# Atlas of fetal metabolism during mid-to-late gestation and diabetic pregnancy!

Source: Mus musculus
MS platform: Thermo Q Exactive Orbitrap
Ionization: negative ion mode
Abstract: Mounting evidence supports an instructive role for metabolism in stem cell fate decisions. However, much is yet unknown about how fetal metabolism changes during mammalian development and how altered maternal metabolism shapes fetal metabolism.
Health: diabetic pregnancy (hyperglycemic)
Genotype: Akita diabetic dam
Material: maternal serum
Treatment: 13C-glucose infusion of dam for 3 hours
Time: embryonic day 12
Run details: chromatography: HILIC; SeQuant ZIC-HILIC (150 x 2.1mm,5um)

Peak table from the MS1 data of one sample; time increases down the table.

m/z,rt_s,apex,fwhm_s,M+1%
272.8819,1149,1.8e4,39,-
183.0296,1152,7.0e4,61,-
460.8407,1152,1.4e4,252,-
330.8582,1159,3.1e4,229,-
154.9456,1159,3.0e4,183,-
276.9001,1159,2.8e4,279,-
158.9423,1163,3.3e4,290,-
182.9892,1167,8.2e4,54,-
183.0275,1167,7.0e4,25,-
376.8589,1167,4.2e4,283,-
342.8711,1167,1.5e4,284,-
178.9740,1170,3.2e4,287,-
118.9499,1170,2.4e4,286,-
300.9154,1170,1.6e4,284,-
184.9661,1174,1.2e5,321,-
200.9559,1174,7.3e4,291,-
260.9224,1174,1.7e4,270,-
114.9325,1174,1.6e4,122,-
118.0074,1174,1.3e4,378,-
178.9017,1174,1.2e4,187,-
182.8986,1177,6.2e4,25,-
182.9458,1177,2.4e4,40,-
520.8064,1177,1.6e4,245,-
315.8838,1185,2.3e4,271,-
182.9816,1185,1.6e4,43,-
94.9692,1188,1.5e4,47,-
416.8397,1192,1.1e4,32,-
120.9706,1195,2.0e5,343,-
234.9435,1195,3.9e4,287,-
182.9558,1199,7.4e4,86,-
78.9574,1199,1.9e4,312,-
101.0591,1210,3.2e5,46,-
256.9146,1210,1.6e4,272,-
294.9102,1213,5.0e4,279,-
416.8309,1213,1.3e4,58,-
182.8961,1217,7.3e4,108,-
182.9300,1217,6.0e4,65,-
194.9509,1221,1.6e5,280,-
354.8769,1224,8.4e4,278,-
184.9887,1228,2.6e4,67,-
320.8894,1228,1.6e4,267,-
447.9940,1228,1.3e4,253,-
254.9179,1231,2.2e5,272,-
352.8932,1231,1.7e4,269,-
314.8845,1235,1.3e5,278,-
336.8663,1235,4.3e4,297,-
251.9460,1235,3.9e4,269,-
312.9085,1235,1.9e4,226,-
136.9604,1235,1.4e4,286,-
492.8324,1238,1.4e4,248,-
372.9129,1242,1.4e4,271,-
195.9502,1242,1.1e4,255,-
355.8764,1246,1.5e4,265,-
182.9359,1249,8.8e4,89,-
182.9871,1249,7.3e4,25,-
136.9478,1249,1.6e4,257,-
224.9465,1249,1.3e4,279,-
101.0591,1253,3.3e5,60,-
330.9204,1256,2.6e4,267,-
416.8309,1256,1.3e4,60,-
526.8453,1256,1.2e4,180,-
234.9249,1260,1.2e4,226,-
492.8583,1263,1.4e4,222,-
91.0295,1263,1.1e4,264,-
182.9557,1267,7.7e4,35,-
255.9174,1267,2.5e4,265,-
182.9455,1267,2.3e4,35,-
182.9811,1270,1.9e4,31,-
232.9357,1270,1.8e4,257,-
254.9295,1274,3.0e4,248,-
192.9743,1274,2.1e4,230,-
94.9696,1274,1.3e4,49,-
394.8573,1277,1.3e4,279,-
183.0285,1281,7.5e4,46,-
182.9545,1281,6.5e4,115,-
232.9482,1281,3.3e4,237,-
182.9358,1284,8.0e4,28,-
94.9689,1284,1.7e4,99,-
189.9570,1284,1.1e4,286,-
212.9489,1288,2.6e4,222,-
182.8982,1291,7.4e4,67,-
184.8944,1291,2.3e4,67,-
245.9763,1298,1.2e4,315,-
154.9581,1302,8.3e4,283,-
134.9839,1302,7.2e4,291,-
96.9585,1302,1.7e4,309,-
316.8810,1302,1.5e4,260,-
430.8710,1302,1.3e4,237,-
292.9151,1305,2.8e4,226,-
182.9301,1309,5.1e4,90,-
329.9229,1309,4.0e4,264,-
172.9688,1312,3.4e5,280,-
183.0268,1312,6.7e4,24,-
372.8746,1312,2.7e4,247,-
276.9247,1315,2.6e4,251,-
101.0592,1319,3.3e5,38,-
176.9404,1319,3.2e4,276,-
194.9630,1322,2.2e4,258,-
184.9511,1322,2.2e4,295,-
206.9360,1322,1.8e4,268,-
174.9729,1322,1.1e4,255,-
174.9656,1322,1.1e4,244,-
250.9465,1326,3.6e5,269,-
328.9235,1326,2.6e5,264,-
332.8947,1326,6.0e4,271,17
370.8914,1326,1.9e4,226,-
272.9151,1326,1.9e4,201,-
350.8929,1326,1.8e4,182,-
125.0339,1326,1.7e4,143,-
181.9572,1326,1.6e4,272,-
288.0690,1326,1.6e4,226,-
354.9021,1326,1.4e4,260,-
272.9283,1326,1.3e4,226,-
75.9930,1326,1.2e4,265,-
258.9466,1326,1.2e4,269,-
122.0343,1326,1.1e4,114,-
182.8986,1330,6.2e4,31,-
154.9705,1330,5.1e4,255,-
152.9819,1330,3.2e4,233,-
176.9343,1333,4.6e4,214,-
252.9427,1336,3.4e4,258,-
198.9480,1336,2.4e4,258,-
173.9685,1336,1.7e4,269,-
290.9264,1336,1.2e4,219,-
90.9697,1347,1.5e4,204,-
105.0362,1350,1.4e4,336,-
243.9793,1353,3.6e4,346,-
112.9343,1353,1.9e4,153,-
74.9922,1357,7.4e4,275,-
114.9499,1357,4.7e4,261,-
132.9826,1357,2.9e4,193,-
134.9589,1357,2.6e4,229,-
172.9750,1357,1.8e4,208,-
152.9695,1357,1.7e4,97,-
140.9639,1360,1.6e5,257,12
180.9566,1360,1.1e5,265,-
246.9287,1360,7.7e4,269,-
158.9744,1360,2.9e4,261,-
268.0700,1360,2.8e4,207,-
156.9416,1360,1.7e4,135,-
290.0157,1360,1.7e4,171,-
76.9898,1360,1.5e4,258,-
238.9473,1360,1.5e4,215,-
106.0394,1364,3.9e4,75,-
109.0391,1364,3.2e4,104,-
312.9005,1364,2.5e4,279,-
83.0235,1364,2.5e4,86,-
136.0499,1364,2.2e4,68,-
121.0390,1364,1.5e4,188,-
99.0184,1364,1.2e4,139,-
162.9587,1367,5.0e4,304,-
179.0545,1367,4.5e4,367,-
316.0433,1367,1.4e4,234,-
290.0280,1370,5.0e4,170,-
312.0098,1370,4.9e4,40,-
272.0176,1370,2.9e4,249,-
377.9811,1370,2.4e4,27,-
272.9210,1370,1.5e4,14,-
234.1486,1370,1.5e4,17,-
327.9834,1370,1.4e4,37,-
312.9128,1370,1.2e4,17,-
311.1673,1374,2.5e5,17,18
325.1827,1374,2.3e5,17,19
235.1200,1374,1.4e5,20,15
297.1516,1374,9.3e4,20,20
292.1906,1374,8.3e4,20,-
339.1982,1374,5.4e4,20,22
221.1532,1374,5.1e4,20,-
265.1468,1374,3.7e4,20,-
276.1955,1374,3.6e4,17,-
264.1593,1374,3.1e4,24,-
253.1434,1374,2.8e4,17,-
182.9965,1374,2.6e4,181,-
274.1802,1374,2.4e4,17,-
291.1989,1374,2.2e4,17,-
235.1325,1374,2.2e4,17,-
207.1375,1374,1.9e4,17,-
305.2144,1374,1.9e4,14,-
257.2384,1374,1.7e4,24,-
207.0106,1374,1.7e4,20,-
498.8257,1374,1.6e4,33,-
420.8526,1374,1.5e4,84,-
299.2579,1374,1.3e4,20,-
285.2694,1374,1.2e4,27,-
94.9914,1377,3.8e5,48,-
406.9004,1377,1.8e5,27,21
173.9559,1377,8.2e4,34,11
189.1300,1377,6.7e4,20,-
392.8615,1377,6.3e4,30,22
134.9714,1377,5.1e4,62,-
414.8430,1377,4.3e4,263,26
194.9386,1377,4.2e4,55,-
490.8716,1377,4.1e4,17,-
492.8694,1377,3.6e4,17,-
184.9305,1377,3.4e4,93,-
185.0259,1377,2.6e4,37,-
148.9508,1377,2.3e4,17,-
488.8750,1377,2.2e4,13,-
234.9311,1377,1.9e4,220,-
277.1831,1377,1.8e4,24,-
156.9534,1377,1.8e4,51,-
436.8236,1377,1.7e4,300,-
361.2583,1377,1.5e4,27,-
382.2049,1377,1.5e4,27,-
308.0561,1377,1.3e4,259,-
388.8899,1377,1.2e4,38,-
510.8735,1377,1.2e4,63,-
195.1013,1377,1.2e4,27,-
155.9453,1377,1.2e4,27,-
235.1802,1380,9.0e4,20,15
183.0275,1380,8.1e4,24,-
174.9531,1380,5.2e4,38,-
182.9977,1380,2.7e4,27,-
247.1804,1380,2.6e4,17,-
484.8771,1380,2.4e4,20,-
160.0750,1380,2.0e4,20,-
133.0640,1380,2.0e4,20,-
278.1860,1380,1.8e4,17,-
226.1798,1380,1.8e4,34,-
496.8350,1380,1.2e4,42,-
101.0591,1384,4.0e5,58,-
154.9456,1384,1.1e5,34,-
232.9233,1384,9.8e4,38,-
182.8961,1384,9.2e4,17,-
184.9886,1384,3.4e4,51,-
310.9008,1384,2.5e4,27,-
248.1643,1384,1.8e4,20,-
174.9455,1384,1.6e4,63,-
380.8605,1384,1.2e4,45,-
234.9202,1384,1.2e4,17,-
182.9543,1387,9.1e4,166,-
248.9720,1387,3.5e4,21,-
233.1897,1387,3.3e4,17,-
208.9332,1387,2.7e4,45,-
167.1174,1387,2.4e4,31,-
166.0288,1387,1.6e4,87,-
632.1698,1387,1.5e4,56,-
233.9230,1387,1.3e4,27,-
169.0856,1387,1.2e4,47,-
436.8554,1387,1.2e4,125,-
182.9874,1390,8.8e4,51,-
235.9522,1390,5.8e4,34,-
94.9883,1390,2.8e4,34,-
163.1110,1390,2.5e4,17,-
313.0514,1390,1.3e4,32,-
210.9302,1390,1.2e4,49,-
183.0799,1390,1.1e4,14,-
191.0181,1394,1.8e5,52,18
329.0287,1394,4.6e4,24,-
164.0098,1394,2.8e4,24,-
127.9465,1394,1.5e4,52,-
343.0618,1398,4.6e4,64,-
120.0438,1398,3.4e4,31,-
182.9435,1398,3.0e4,21,-
184.9421,1398,1.1e4,14,-
182.9457,1401,3.4e4,28,-
182.9783,1401,3.0e4,35,-
101.0591,1405,4.4e5,18,-
411.0879,1405,7.3e4,57,16
166.0774,1408,1.5e4,31,-
126.9033,1408,1.2e4,115,-
336.8969,1412,8.4e4,167,-
94.9686,1412,3.2e4,63,-
338.8937,1412,1.4e4,168,-
182.8971,1415,9.6e4,86,-
182.9299,1415,4.9e4,50,-
184.8925,1415,3.3e4,238,-
169.0854,1415,1.6e4,36,-
166.0602,1415,1.4e4,188,-
184.9864,1419,3.9e4,57,-
94.9892,1419,3.3e4,74,-
94.9544,1419,2.8e4,85,-
337.8967,1423,2.3e4,121,-
79.9553,1423,2.1e4,80,-
94.9757,1423,1.8e4,43,-
184.9365,1426,2.2e4,147,-
114.9346,1430,7.3e4,83,-
116.9328,1430,3.4e4,76,-
96.9832,1430,2.5e4,170,-
335.9006,1430,2.3e4,139,-
344.9963,1430,2.2e4,94,-
341.9980,1430,1.3e4,90,-
414.8738,1430,1.2e4,96,-
396.0238,1430,1.2e4,108,-
518.8469,1430,1.1e4,68,-
135.9434,1434,2.6e5,118,4
96.9758,1434,1.0e5,102,-
440.8702,1434,2.4e4,122,-
171.4975,1437,4.3e4,83,-
182.9971,1437,3.9e4,15,-
79.9553,1437,2.1e4,36,-
184.9948,1437,1.2e4,43,-
101.0591,1441,4.6e5,36,-
344.0041,1441,5.4e4,108,-
182.9457,1441,3.2e4,36,-
182.9814,1441,3.2e4,69,-
185.0280,1441,3.1e4,47,-
139.9364,1441,1.7e4,119,-
169.0855,1441,1.6e4,47,-
182.9251,1441,1.4e4,40,-
343.9932,1444,1.6e5,98,-
182.9368,1444,1.1e5,15,-
95.0041,1444,2.7e4,71,-
480.8625,1448,1.3e4,186,-
381.9033,1448,1.1e4,122,-
137.0259,1452,2.5e4,161,-
182.9871,1455,1.0e5,25,-
182.9943,1455,2.4e4,33,-
167.0521,1455,1.8e4,113,-
439.8737,1455,1.2e4,221,-
182.9348,1459,1.2e5,69,-
94.9692,1459,3.1e4,36,-
302.9266,1459,2.7e4,168,-
166.0291,1459,2.1e4,72,-
101.0591,1462,4.9e5,25,-
183.0268,1462,7.6e4,29,-
299.2579,1466,1.2e4,47,-
184.9510,1470,3.1e4,155,-
185.0255,1470,3.0e4,44,-
182.9300,1473,3.5e4,32,-
184.9304,1477,2.8e4,36,-
182.9793,1481,3.3e4,25,-
167.0521,1481,2.2e4,25,-
166.0450,1481,1.4e4,32,-
166.0600,1488,1.4e4,83,-
263.9458,1488,1.2e4,98,-
183.0273,1495,8.9e4,15,-
379.9072,1495,1.8e4,175,-
277.1830,1495,1.4e4,89,-
182.9960,1502,3.5e4,65,-
380.9038,1502,3.5e4,193,-
167.0521,1506,1.8e4,50,-
182.9871,1513,9.8e4,50,-
166.0295,1513,2.3e4,43,-
182.8965,1516,9.3e4,57,-
197.0806,1516,1.2e4,249,-
94.9913,1520,4.0e4,32,-
94.9818,1520,1.3e4,42,-
182.9269,1523,2.6e4,43,-
182.9548,1527,8.6e4,102,-
185.0249,1527,3.1e4,57,-
182.9554,1531,9.4e4,188,-
166.0448,1531,1.6e4,39,-
169.0856,1531,1.6e4,75,-
182.8977,1534,9.9e4,28,-
184.9518,1534,3.2e4,151,-
301.9303,1538,1.6e4,179,-
106.0394,1541,2.0e4,46,-
182.9420,1541,1.7e4,102,-
109.0391,1541,1.3e4,28,-
166.0293,1545,2.5e4,53,-
101.0591,1548,5.0e5,75,-
182.9984,1548,2.5e4,28,-
166.0751,1548,2.4e4,89,-
95.0036,1548,1.6e4,130,-
237.1329,1548,1.3e4,95,-
182.9340,1552,9.9e4,32,-
184.9301,1552,2.9e4,42,-
169.0854,1555,1.7e4,45,-
94.9913,1566,2.9e4,39,-
79.9554,1566,2.2e4,117,-
182.9810,1569,3.1e4,39,-
184.9515,1573,2.8e4,74,-
184.8948,1573,2.5e4,21,-
166.1103,1573,2.0e4,53,-
183.0285,1576,1.0e5,49,-
185.0261,1576,3.4e4,116,-
182.9368,1580,1.2e5,25,-
101.0591,1583,4.8e5,115,-
182.9303,1583,3.9e4,21,-
182.9965,1583,3.6e4,56,-
182.9256,1583,1.4e4,24,-
167.0521,1590,2.0e4,59,-
182.8979,1597,9.2e4,18,-
165.9955,1597,2.1e4,112,-
169.0855,1597,1.4e4,25,-
94.9694,1597,1.3e4,45,-
79.9554,1601,2.7e4,63,-
182.9865,1604,8.3e4,18,-
182.9296,1604,4.9e4,95,-
166.0599,1604,1.8e4,80,-
182.8957,1608,9.8e4,45,-
169.0855,1608,1.7e4,46,-
183.0270,1615,9.2e4,59,-
94.9913,1615,2.6e4,31,-
166.1086,1615,1.9e4,109,-
182.9297,1625,5.2e4,42,-
184.9517,1629,2.8e4,80,-
185.0282,1632,2.2e4,31,-
182.9790,1643,3.9e4,46,-
182.8967,1657,9.7e4,28,-
184.9339,1657,3.6e4,52,-
